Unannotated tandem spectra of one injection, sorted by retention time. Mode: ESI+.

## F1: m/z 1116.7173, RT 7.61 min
strong (>30%): 1116.716
medium (5-30%): 1114.700
weak (<5%): 123.045 573.305 749.512 1059.650 1060.646 1061.682

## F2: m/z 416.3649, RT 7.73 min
strong (>30%): 151.076
medium (5-30%): 123.042 150.067 152.081 191.106 209.077 255.121 414.327 416.368
weak (<5%): 123.081 177.091 193.081 205.121 207.100

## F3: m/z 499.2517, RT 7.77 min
strong (>30%): 121.063 123.043 137.057 181.085 195.101 209.080 237.110 255.123 267.122
medium (5-30%): 179.069 183.064 251.126 253.109 369.191

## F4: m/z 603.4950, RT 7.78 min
strong (>30%): 325.213 603.494
medium (5-30%): 123.043 137.058 181.083 209.080 255.121 306.279 321.242 323.195 326.219 329.160 601.480 601.523

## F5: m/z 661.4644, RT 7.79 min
strong (>30%): 661.463
medium (5-30%): 179.070 207.065 225.076 489.324 549.335 601.444 658.500 659.508
weak (<5%): 197.079 243.086 377.191 550.348 602.444

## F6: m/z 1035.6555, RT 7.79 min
strong (>30%): 1035.657
medium (5-30%): 1033.637
weak (<5%): 140.081 195.094 197.079 255.121 473.243 575.286

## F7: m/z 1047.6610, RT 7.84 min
strong (>30%): 1047.661
weak (<5%): 991.610 992.601

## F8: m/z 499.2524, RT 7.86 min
strong (>30%): 123.043 137.058 181.084 193.085 197.078 220.116 237.107 255.124 267.125 295.154
medium (5-30%): 121.062 183.063 209.079 223.091

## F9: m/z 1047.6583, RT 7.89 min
strong (>30%): 1047.659
weak (<5%): 123.043 991.591 992.600

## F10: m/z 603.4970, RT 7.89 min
strong (>30%): 319.227 323.196 325.213 601.481 603.497
medium (5-30%): 123.042 137.057 181.083 197.076 209.076 255.124 324.203 326.217 329.154

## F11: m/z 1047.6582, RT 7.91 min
strong (>30%): 1047.659
weak (<5%): 123.043 197.081 271.111 501.245 991.597 992.613 1044.699 1045.500 1045.713

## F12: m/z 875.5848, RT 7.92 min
strong (>30%): 875.584
medium (5-30%): 873.570
weak (<5%): 123.039 195.100 197.079 209.077 223.095 253.108 267.122 309.167 329.161 409.225 819.527 873.693

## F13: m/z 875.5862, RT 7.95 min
strong (>30%): 875.586
medium (5-30%): 873.573
weak (<5%): 123.042 181.087 209.082 255.124 313.166 321.129 455.221 473.234 819.523 821.538 873.439 873.702

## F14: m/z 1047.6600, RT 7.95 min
strong (>30%): 1047.661
weak (<5%): 197.084 209.087 253.149 283.121 309.168 443.179 561.297 991.586 992.609 1044.690 1045.700

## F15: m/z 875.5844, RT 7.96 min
strong (>30%): 875.584
medium (5-30%): 873.569
weak (<5%): 123.042 137.058 193.086 195.097 197.081 237.113 255.126 269.138 385.188 745.437 819.528 820.521

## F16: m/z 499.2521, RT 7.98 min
strong (>30%): 123.042 137.059 181.084 193.084 195.104 197.082 209.080 235.132 237.110 251.127 255.122 295.150 309.168 499.247

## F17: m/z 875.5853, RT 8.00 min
strong (>30%): 875.586
medium (5-30%): 873.564
weak (<5%): 123.040 181.083 195.097 197.078 209.080 237.111 251.124 253.107 295.151 819.521 821.543 822.539

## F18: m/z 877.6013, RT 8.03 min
strong (>30%): 875.585 877.599
weak (<5%): 123.042 295.152 821.541 874.575

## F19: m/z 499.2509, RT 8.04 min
strong (>30%): 121.063 123.042 137.058 179.068 181.084 193.085 195.100 197.079 237.112 255.122 369.188
medium (5-30%): 223.097 235.130 251.127

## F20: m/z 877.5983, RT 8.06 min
strong (>30%): 877.599
medium (5-30%): 875.584
weak (<5%): 123.043 137.058 195.097 209.082 211.095 237.111 255.122 295.151 329.157 821.540 873.559 874.574

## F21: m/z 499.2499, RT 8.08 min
strong (>30%): 123.041 137.057 177.089 181.084 195.099 237.111 255.120 295.153
medium (5-30%): 179.069 197.079 209.078 221.113 223.095 369.191

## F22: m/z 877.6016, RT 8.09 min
strong (>30%): 877.601
medium (5-30%): 875.585
weak (<5%): 123.043 137.057 181.085 197.081 253.111 255.120 283.116 295.156 329.158 571.433 821.542 822.552

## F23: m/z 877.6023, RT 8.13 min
strong (>30%): 877.602
medium (5-30%): 875.584
weak (<5%): 123.041 137.058 177.088 209.081 223.099 239.091 251.093 253.140 439.230 441.211 459.226 821.540

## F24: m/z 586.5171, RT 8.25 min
strong (>30%): 306.279
medium (5-30%): 307.281 324.289
weak (<5%): 325.291

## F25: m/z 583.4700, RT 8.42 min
strong (>30%): 123.042 209.077 301.213
medium (5-30%): 193.083 197.079 223.093 237.109 251.124 267.119 295.149 302.216 313.165 323.146 327.143

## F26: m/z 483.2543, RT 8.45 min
strong (>30%): 123.042 137.057 177.089 179.067 181.083 193.082 209.077 221.113 223.095 237.112 253.104 255.118 295.149 483.252

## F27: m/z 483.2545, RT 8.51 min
strong (>30%): 121.063 123.041 137.057 179.065 181.083 193.083 195.102 209.080 221.115 223.093 237.110 251.123 295.149 481.238

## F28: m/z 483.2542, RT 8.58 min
strong (>30%): 123.042 137.057 179.067 181.084 195.099 209.080 221.114 235.130 237.110 483.253
medium (5-30%): 121.062 251.127 295.150 481.241

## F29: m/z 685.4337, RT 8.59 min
strong (>30%): 685.433

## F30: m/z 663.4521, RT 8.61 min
strong (>30%): 439.202 495.265 496.266 551.327 607.389
medium (5-30%): 383.140 440.206 552.329 553.337 608.392 663.453
weak (<5%): 497.272

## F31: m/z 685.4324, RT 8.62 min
strong (>30%): 685.433

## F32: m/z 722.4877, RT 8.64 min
strong (>30%): 685.432
medium (5-30%): 495.264 496.268 551.327 552.330 607.389 608.391 663.452 664.456 686.437
weak (<5%): 439.201

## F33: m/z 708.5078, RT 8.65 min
strong (>30%): 495.263 551.326 552.331 607.388 663.452 664.454 687.469
medium (5-30%): 197.078 209.076 439.206 496.271 608.394 665.462 688.475

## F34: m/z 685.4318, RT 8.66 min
strong (>30%): 685.432

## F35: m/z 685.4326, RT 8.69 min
strong (>30%): 685.433
weak (<5%): 123.041 137.056 181.084 195.098 209.078 223.095 237.110 251.125 255.119 313.163 329.157 369.187 385.184

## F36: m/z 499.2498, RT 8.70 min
strong (>30%): 123.041 137.058 179.068 181.083 195.099 197.076 209.078 223.094 235.130 237.110 253.103 253.144 255.121 295.151

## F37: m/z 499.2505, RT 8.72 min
strong (>30%): 121.061 123.042 137.057 181.084 183.064 195.099 209.080 221.115 235.133 237.110 255.119 267.121 311.148 499.252

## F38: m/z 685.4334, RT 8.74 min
strong (>30%): 685.435
medium (5-30%): 123.041 137.057 181.082 195.099 197.078 209.079 237.110 251.130 253.103 255.120 311.143 329.157 385.185

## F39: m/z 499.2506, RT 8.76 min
strong (>30%): 123.042 137.056 181.083 197.079 237.111 253.108 255.120
medium (5-30%): 165.053 179.068 195.100 209.077 235.132 267.118 499.251

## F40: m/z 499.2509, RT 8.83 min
strong (>30%): 123.042 137.057 181.085 237.110 309.166 311.147
medium (5-30%): 195.102 209.084 251.126 255.122 267.116 281.137 497.277 499.251

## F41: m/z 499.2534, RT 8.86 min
strong (>30%): 123.043 137.059 179.069 181.086 193.083 195.099 197.081 235.131 237.112 251.088 253.106 255.121 295.154 311.147

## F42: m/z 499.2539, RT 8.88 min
strong (>30%): 123.043 179.070 181.085 183.065 195.099 223.096 237.112 255.123 295.154
medium (5-30%): 137.060 177.091 197.080 235.132 251.125

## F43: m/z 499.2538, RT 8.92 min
strong (>30%): 121.063 123.043 179.069 181.085 195.101 197.082 209.081 223.097 235.130 237.112 253.107 255.122 267.122 295.151

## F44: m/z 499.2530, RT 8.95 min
strong (>30%): 123.042 137.060 181.084 195.100 197.080 209.082 223.096 237.112 255.124 295.153 309.170
medium (5-30%): 121.064 177.089 179.069

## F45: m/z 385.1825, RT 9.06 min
strong (>30%): 121.063 123.041 181.082 183.062 255.121
medium (5-30%): 137.057 138.065 165.051 179.070 179.105 195.097 197.078 223.092 237.108

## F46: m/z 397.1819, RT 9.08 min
strong (>30%): 123.041 179.067 181.083 209.078 223.095 267.123 395.201
medium (5-30%): 121.063 183.060 193.086 205.083 221.114 237.111 397.178

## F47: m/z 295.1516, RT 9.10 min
strong (>30%): 179.069 237.110 295.152
medium (5-30%): 121.091 123.042 181.080 195.097 221.113 223.094 235.090 235.126 238.112 293.138 293.172

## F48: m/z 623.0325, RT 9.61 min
strong (>30%): 540.007 558.017 623.032
medium (5-30%): 331.955 351.960 393.968 395.970 413.975 415.975 455.984 475.996 477.988 540.999 559.013

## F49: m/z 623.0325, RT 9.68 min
strong (>30%): 477.992 540.005 558.017 623.032
medium (5-30%): 290.932 331.952 333.951 393.969 413.977 415.978 455.987 475.993 541.004 602.021

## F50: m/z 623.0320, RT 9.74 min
strong (>30%): 540.005 623.033
medium (5-30%): 269.939 289.944 331.956 393.969 413.978 415.976 455.988 457.978 475.993 477.989 541.010 558.019

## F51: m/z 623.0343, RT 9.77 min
strong (>30%): 540.006 623.034
medium (5-30%): 289.942 331.950 351.962 353.959 393.976 413.978 415.973 455.987 475.994 477.990 541.005 558.017

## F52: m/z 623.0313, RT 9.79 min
strong (>30%): 477.990 540.006 623.031
medium (5-30%): 329.960 331.958 351.970 393.973 413.982 415.973 455.985 457.982 475.997 541.009 558.017

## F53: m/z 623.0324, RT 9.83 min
strong (>30%): 475.995 477.992 540.006 558.015 623.030
medium (5-30%): 290.927 331.948 393.968 413.980 415.970 455.984 457.990 541.011 559.019

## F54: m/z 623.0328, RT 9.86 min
strong (>30%): 477.989 540.005 623.031
medium (5-30%): 331.952 351.960 393.970 413.977 415.979 455.991 457.984 475.994 541.009 558.016 559.021

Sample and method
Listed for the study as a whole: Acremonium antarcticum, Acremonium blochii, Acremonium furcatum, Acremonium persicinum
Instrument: impact HD
Preparation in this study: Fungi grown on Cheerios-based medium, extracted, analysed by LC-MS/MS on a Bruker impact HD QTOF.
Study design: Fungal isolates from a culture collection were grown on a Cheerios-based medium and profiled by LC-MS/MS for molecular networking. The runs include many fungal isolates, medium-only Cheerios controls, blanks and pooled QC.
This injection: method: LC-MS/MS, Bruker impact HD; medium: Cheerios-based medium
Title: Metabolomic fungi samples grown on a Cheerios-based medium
